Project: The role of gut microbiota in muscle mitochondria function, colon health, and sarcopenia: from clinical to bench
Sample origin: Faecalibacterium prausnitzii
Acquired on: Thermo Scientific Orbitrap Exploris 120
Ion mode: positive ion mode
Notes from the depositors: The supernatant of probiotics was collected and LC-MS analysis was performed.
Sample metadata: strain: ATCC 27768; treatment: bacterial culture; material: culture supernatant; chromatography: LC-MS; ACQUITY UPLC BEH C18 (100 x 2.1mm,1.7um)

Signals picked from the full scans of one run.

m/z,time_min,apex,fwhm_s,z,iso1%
400.3,3.85,8.7e5,3,-,-
898.5,3.85,7.5e5,3,-,-
456.2,3.85,5.6e5,6,-,-
506.2,3.85,5.6e5,3,-,-
673.9,3.85,5.4e5,3,-,-
387.2,3.85,4.4e5,3,-,-
251.1,3.85,4.2e5,3,-,-
154.1,3.86,1.5e6,3,-,-
503.2,3.86,1.4e6,3,-,-
373.2,3.86,1.3e6,4,-,-
1054.0,3.86,1.2e6,3,1,62
698.8,3.86,1.1e6,4,-,-
1054.5,3.86,8.9e5,4,1,41
892.4,3.86,8.1e5,6,-,-
482.3,3.86,7.0e5,4,-,-
687.8,3.86,5.9e5,3,-,-
1070.0,3.86,4.1e5,3,-,-
1069.5,3.86,3.8e5,6,-,-
683.8,3.86,3.1e5,5,-,-
340.1,3.86,2.7e5,3,-,-
695.4,3.86,2.4e5,6,-,-
510.2,3.86,2.0e5,7,-,-
590.8,3.88,2.6e6,3,-,-
242.1,3.88,1.5e6,5,-,-
597.8,3.88,1.2e6,4,-,-
245.1,3.88,8.8e5,3,-,-
297.1,3.88,6.3e5,3,-,-
819.4,3.88,5.0e5,3,-,-
830.4,3.88,3.7e5,9,-,-
619.3,3.88,3.5e5,7,-,-
529.3,3.88,3.1e5,11,-,-
763.3,3.89,2.0e6,3,1,33
472.2,3.89,1.6e6,5,1,21
388.2,3.89,1.5e6,7,-,-
665.3,3.89,1.5e6,3,1,30
545.3,3.89,1.4e6,4,-,-
767.4,3.89,1.3e6,3,-,-
371.2,3.89,1.2e6,4,-,-
309.1,3.89,1.1e6,4,-,-
677.3,3.89,1.0e6,4,1,49
